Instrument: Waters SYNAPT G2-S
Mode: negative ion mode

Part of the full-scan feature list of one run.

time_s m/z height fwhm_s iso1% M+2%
462 380.175 3.0e4 7 20 -
462 605.196 2.4e4 5 32 -
462 517.136 2.4e4 11 - -
462 345.118 2.2e4 7 - -
462 392.138 2.2e4 6 - -
462 434.136 1.9e4 4 - -
462 730.310 1.8e4 5 41 -
462 673.308 1.8e4 5 40 -
462 319.122 1.7e4 16 - -
462 366.112 1.7e4 4 - -
462 455.160 1.7e4 5 - -
462 279.134 9.6e3 4 - -
462 493.169 9.5e3 10 - -
462 322.123 8.8e3 4 - -
462 329.139 7.5e3 11 - -
462 276.984 7.3e3 8 - -
462 367.086 6.2e3 7 - -
462 323.160 5.9e3 20 - -
462 430.214 5.9e3 35 - -
462 672.295 5.6e3 14 - -
462 162.022 4.9e3 44 - -
462 317.175 4.9e3 4 - -
462 209.046 4.5e3 4 - -
463 303.096 3.1e4 5 - -
463 357.119 2.5e4 5 - -
463 453.177 2.2e4 9 27 -
463 195.113 2.2e4 4 - -
463 517.145 2.1e4 5 - -
463 374.209 2.0e4 11 33 -
463 364.180 1.8e4 6 - -
463 276.090 1.6e4 5 - -
463 268.072 1.4e4 4 - -
463 267.066 1.3e4 4 - -
463 609.093 1.2e4 16 30 -
463 354.998 1.2e4 4 - -
463 350.143 1.2e4 4 - -
463 399.129 1.1e4 5 - -
463 299.092 1.0e4 4 - -
463 257.989 9.6e3 21 - -
463 493.082 9.4e3 5 - -
463 282.991 7.9e3 9 - -
463 533.129 7.5e3 5 - -
463 441.117 7.2e3 5 - -
463 313.108 7.1e3 7 - -
463 233.012 6.8e3 14 - -
463 835.258 6.0e3 4 - -
463 442.181 5.5e3 52 - -
463 203.034 5.3e3 10 - -
463 374.157 5.3e3 7 - -
463 474.145 5.2e3 4 - -
463 360.146 5.1e3 9 - -
463 524.122 5.1e3 7 - -
464 683.256 2.2e4 7 34 -
464 618.197 2.0e4 5 - -
464 236.095 2.0e4 6 - -
464 587.139 1.4e4 6 - -
464 481.102 1.2e4 7 - -
464 191.074 9.5e3 8 - -
464 576.085 7.5e3 6 - -
464 383.133 6.5e3 7 - -
464 329.069 6.1e3 7 - -
464 346.095 5.4e3 8 - -
464 353.073 4.8e3 7 - -
464 247.100 4.6e3 6 - -
464 541.265 3.3e3 4 - -
465 322.096 1.7e4 5 - -
465 467.146 1.3e4 5 - -
465 150.091 1.1e4 6 - -
465 497.163 1.1e4 5 - -
465 469.168 1.1e4 7 - -
465 755.286 1.0e4 5 - -
465 448.071 9.0e3 5 - -
465 404.081 8.1e3 8 - -
465 167.070 7.8e3 6 - -
465 178.086 7.6e3 7 - -
465 459.222 5.9e3 9 - -
465 473.202 4.7e3 47 - -
465 514.274 4.2e3 12 - -
465 240.033 3.7e3 7 - -
466 421.114 2.5e4 7 - -
466 519.187 2.3e4 6 34 -
466 251.059 2.2e4 5 - -
466 1075.348 2.2e4 5 51 35
466 272.989 1.7e4 14 - -
466 346.173 1.5e4 9 - -
466 370.133 1.5e4 9 - -
466 320.118 1.4e4 14 - -
466 641.153 1.3e4 5 - -
466 319.140 9.0e3 10 - -
466 495.260 8.7e3 5 - -
466 263.149 8.6e3 7 - -
466 776.220 8.4e3 5 - -
466 207.068 8.0e3 11 - -
466 657.182 6.7e3 5 - -
466 623.163 6.7e3 7 - -
466 545.259 6.4e3 15 - -
466 510.205 5.0e3 9 - -
466 580.115 4.5e3 5 - -
466 863.244 3.9e3 5 - -
466 859.220 3.7e3 6 - -
468 245.046 3.1e4 13 12 -
468 283.085 2.6e4 13 12 -
468 331.155 1.6e4 17 - -
468 377.146 1.6e4 7 - -
468 303.054 1.4e4 16 - -
468 499.219 1.1e4 11 27 -
468 567.257 7.3e3 8 - -
468 391.141 6.8e3 6 - -
468 1079.378 6.1e3 6 - -
468 287.165 5.9e3 5 - -
468 895.138 4.1e3 9 - -
468 341.102 3.7e3 11 - -
468 273.043 3.5e3 8 - -
468 609.149 3.3e3 7 - -
469 557.134 2.8e4 25 28 -
469 651.104 2.3e4 9 32 -
469 508.223 1.9e4 6 - -
469 791.432 1.8e4 4 80 -
469 379.213 1.8e4 3 - -
469 1101.287 1.7e4 5 - -
469 335.117 1.6e4 21 - -
469 355.119 1.6e4 10 - -
469 291.000 1.5e4 9 - -
469 629.119 1.5e4 10 - -
469 807.161 1.2e4 7 44 -
469 571.149 1.0e4 6 - -
469 201.055 9.3e3 6 - -
469 340.095 8.8e3 7 - -
469 494.171 7.8e3 5 - -
469 451.197 6.7e3 4 - -
469 305.064 6.7e3 6 - -
469 631.077 6.2e3 7 - -
469 141.091 5.6e3 5 - -
469 395.137 5.6e3 7 - -
469 244.082 5.2e3 6 - -
469 306.977 5.0e3 11 - -
469 339.004 5.0e3 10 - -
469 329.123 4.9e3 11 - -
469 771.279 4.5e3 15 - -
469 301.039 4.3e3 6 - -
469 368.117 4.2e3 5 - -
469 419.135 3.9e3 8 - -
469 200.092 3.8e3 5 - -
469 381.192 3.7e3 17 - -
469 271.029 3.5e3 5 - -
469 349.165 3.3e3 6 - -
470 371.114 3.1e4 4 24 -
470 339.054 2.9e4 9 22 -
470 569.129 2.2e4 8 - -
470 599.109 1.3e4 19 27 -
470 645.115 1.2e4 4 - -
470 423.040 1.1e4 8 - -
470 801.174 1.0e4 4 - -
470 569.208 8.5e3 4 - -
470 481.173 7.0e3 7 - -
470 587.235 6.3e3 13 - -
470 518.140 5.7e3 4 - -
470 280.119 5.7e3 4 - -
470 387.129 4.9e3 11 - -
470 149.060 4.5e3 9 - -
470 508.190 3.7e3 7 - -
470 263.023 3.4e3 10 - -
471 471.188 2.9e4 6 29 -
471 367.097 2.4e4 4 - -
471 543.245 2.0e4 22 34 -
471 507.150 1.3e4 6 - -
471 772.193 1.3e4 4 - -
471 447.156 9.3e3 4 - -
471 685.272 9.2e3 17 36 -
471 295.155 8.8e3 9 - -
471 278.106 8.6e3 9 - -
471 245.091 7.5e3 4 - -
471 382.108 5.9e3 4 - -
471 306.138 5.5e3 26 - -
471 398.164 5.2e3 6 - -
471 467.152 4.6e3 7 - -
471 506.175 3.3e3 5 - -
472 933.475 2.5e4 4 52 -
472 519.152 2.3e4 5 29 -
472 459.089 2.1e4 5 - -
472 116.034 1.7e4 4 - -
472 314.056 1.0e4 4 - -
472 502.019 1.0e4 4 - -
472 579.144 9.2e3 7 - -
472 414.031 6.9e3 10 - -
472 151.076 6.8e3 6 - -
472 483.152 6.5e3 5 - -
472 494.057 6.3e3 4 - -
472 297.092 6.2e3 4 - -
472 445.022 6.2e3 5 - -
472 184.097 6.0e3 5 - -
472 378.197 5.2e3 5 - -
472 174.063 4.7e3 11 - -
472 132.046 3.5e3 5 - -
473 399.130 2.9e4 5 21 -
473 539.214 2.8e4 8 27 -
473 327.108 2.5e4 9 21 -
473 467.192 2.5e4 6 26 -
473 957.398 1.8e4 6 52 25
473 764.260 1.4e4 5 - -
473 521.167 8.6e3 8 - -
473 297.007 8.0e3 10 - -
473 435.202 7.6e3 5 - -
473 376.179 7.5e3 6 - -
473 633.232 7.3e3 4 - -
473 362.164 6.4e3 20 - -
473 172.052 6.4e3 17 - -
473 695.227 6.3e3 5 - -
473 463.125 6.1e3 6 - -
473 621.188 5.7e3 6 - -
473 356.119 4.8e3 11 - -
473 321.136 3.7e3 11 - -
473 227.128 3.3e3 4 - -
474 613.250 2.8e4 6 32 -
474 609.222 1.7e4 7 34 -
474 204.066 1.6e4 5 - -
474 405.120 1.5e4 5 - -
474 643.172 1.3e4 5 - -
474 234.973 1.2e4 12 - -
474 1069.433 1.1e4 4 - -
474 799.229 9.6e3 5 46 -
474 637.181 9.0e3 5 - -
474 801.338 6.8e3 6 - -
474 311.107 6.8e3 7 - -
474 725.352 6.3e3 5 - -
474 303.139 5.1e3 5 - -
474 288.145 4.9e3 5 - -
474 591.209 4.3e3 8 - -
474 655.262 3.9e3 5 - -
474 313.166 3.5e3 10 - -
474 349.092 3.2e3 5 - -
475 367.213 3.0e4 5 - -
475 254.140 2.9e4 5 - -
475 615.267 2.7e4 9 32 -
475 173.060 2.6e4 18 - -
475 514.236 2.5e4 5 - -
475 285.181 1.7e4 4 - -
475 347.135 1.6e4 9 - -
475 179.071 1.5e4 8 - -
475 426.170 1.4e4 5 - -
475 399.166 1.3e4 5 - -
475 423.127 1.1e4 5 - -
475 164.047 1.0e4 7 - -
475 389.146 9.9e3 6 - -
475 513.235 9.7e3 11 - -
475 425.145 9.6e3 14 - -
475 377.161 8.9e3 5 - -
475 153.066 8.7e3 4 - -
475 245.139 8.7e3 5 - -
475 283.118 8.1e3 7 - -
475 529.230 7.8e3 7 - -
475 256.155 6.6e3 10 - -
475 378.159 6.5e3 37 - -
475 539.153 6.2e3 4 - -
475 266.140 6.0e3 5 - -
475 373.186 5.8e3 10 - -
475 299.150 5.7e3 12 - -
475 479.228 5.4e3 13 - -
475 499.254 4.6e3 20 - -
475 549.129 4.5e3 4 - -
475 361.187 4.4e3 11 - -
475 435.223 4.1e3 7 - -
475 479.155 4.0e3 7 - -
475 510.207 3.8e3 6 - -
475 563.224 3.7e3 6 - -
475 313.109 3.6e3 4 - -
475 372.968 3.3e3 5 - -
475 657.277 3.2e3 15 - -
476 423.166 2.3e4 10 26 -
476 270.080 2.1e4 7 - -
476 527.120 1.4e4 4 - -
476 385.150 1.2e4 7 - -
476 405.176 1.0e4 7 - -
476 471.224 1.0e4 6 - -
476 474.189 7.4e3 5 - -
476 359.150 6.9e3 5 - -
476 360.150 6.6e3 8 - -
476 397.151 6.6e3 8 - -
476 475.196 6.4e3 10 - -
476 319.155 6.0e3 7 - -
476 589.251 5.7e3 14 - -
476 545.216 5.5e3 4 - -
476 529.025 4.7e3 6 - -
476 483.186 4.4e3 8 - -
476 247.134 4.2e3 4 - -
476 443.153 3.7e3 5 - -
476 320.155 3.4e3 4 - -
476 379.176 3.2e3 4 - -
477 541.230 2.5e4 19 29 -
477 248.096 1.9e4 6 - -
477 363.162 1.4e4 5 - -
477 297.097 1.2e4 4 - -
477 437.183 1.1e4 5 - -
477 323.060 1.1e4 8 - -
477 433.208 9.2e3 16 - -
477 549.247 8.3e3 4 - -
477 551.260 6.8e3 6 - -
477 332.117 6.0e3 24 - -
477 391.197 6.0e3 7 - -
477 406.188 6.0e3 6 - -
477 343.104 6.0e3 6 - -
477 709.286 4.8e3 6 - -
477 571.118 4.8e3 4 - -
477 579.116 4.7e3 20 - -
477 501.234 4.6e3 6 - -
477 1079.378 4.3e3 4 - -
477 493.171 3.8e3 6 - -
477 304.122 3.6e3 7 - -
477 496.227 3.1e3 5 - -
478 288.984 2.6e4 8 - -
478 393.064 1.8e4 6 22 -
478 307.031 1.5e4 13 - -
478 260.990 1.5e4 26 - -
478 617.282 1.5e4 4 - -
478 271.064 1.3e4 4 - -
478 377.196 1.2e4 6 - -
478 547.232 1.1e4 7 - -
478 529.206 1.0e4 6 - -
478 357.133 9.2e3 4 - -
478 375.165 9.1e3 11 - -
478 341.119 8.9e3 6 - -
478 453.140 8.8e3 4 - -
478 263.129 8.4e3 13 - -
478 374.162 7.6e3 5 - -
478 185.118 7.6e3 4 - -
478 539.249 5.2e3 4 - -
478 209.118 4.9e3 8 - -
478 661.179 4.8e3 4 - -
478 421.151 4.5e3 5 - -
478 409.151 4.4e3 5 - -
478 265.144 4.3e3 17 - -
478 384.112 4.2e3 7 - -
478 247.100 4.2e3 8 - -
478 485.239 3.9e3 5 - -
478 285.171 3.7e3 4 - -
479 255.081 2.8e4 4 - -
479 336.149 2.5e4 6 - -
479 348.148 1.9e4 8 - -
479 261.043 1.6e4 6 - -
479 495.188 1.5e4 7 36 -
479 637.215 1.1e4 4 - -
479 403.161 1.1e4 5 - -
479 459.141 1.1e4 4 - -
479 334.176 1.0e4 5 - -
479 406.097 1.0e4 4 - -
479 417.177 7.1e3 10 - -
479 519.064 6.5e3 5 - -
479 337.039 5.9e3 7 - -
479 393.156 5.3e3 4 - -
479 165.127 5.0e3 7 - -
479 553.231 4.9e3 8 - -
479 387.239 4.8e3 5 - -
479 332.157 4.6e3 16 - -
479 401.180 4.5e3 33 - -
479 267.124 4.4e3 6 - -
479 397.060 4.3e3 10 - -
479 223.133 3.7e3 5 - -
479 443.228 3.7e3 5 - -
479 471.130 3.4e3 6 - -
479 500.196 3.1e3 4 - -
480 569.207 2.7e4 5 29 -
480 479.193 2.2e4 6 25 -
480 223.100 2.1e4 15 - -
480 493.245 1.9e4 8 31 -
480 345.118 1.7e4 9 - -
480 641.246 7.6e3 9 - -
480 250.111 7.5e3 4 - -
480 395.172 7.4e3 14 - -
480 271.154 6.5e3 8 - -
480 444.196 5.6e3 44 - -
480 563.144 4.1e3 5 - -
481 380.175 2.2e4 9 - -
481 829.317 1.9e4 4 - -
481 441.213 1.9e4 5 - -
481 477.141 1.6e4 7 - -
481 214.108 1.1e4 4 - -
481 293.175 9.3e3 5 - -
481 525.144 6.4e3 4 - -
481 491.228 5.3e3 8 - -
481 295.129 5.1e3 6 - -
481 690.308 4.6e3 18 - -
481 452.198 4.3e3 6 - -
482 1095.772 1.7e4 9 - -
482 1164.070 1.7e4 6 - -
482 639.231 1.6e4 4 - -
482 416.139 1.5e4 6 - -
482 1095.542 1.2e4 8 - -
482 1095.480 1.0e4 9 - -
482 1164.011 9.8e3 8 108 -
482 1098.066 6.9e3 10 - -
483 1095.654 2.1e4 8 - -
483 1164.324 2.0e4 10 - -
483 1164.197 1.9e4 8 - -
483 1164.134 1.9e4 8 - -
483 1164.384 1.8e4 9 30 49
483 1164.448 1.7e4 11 - -
483 1095.596 1.7e4 8 24 -
483 1034.785 1.6e4 6 - -
483 1099.125 1.4e4 9 - -
483 297.113 1.4e4 6 - -
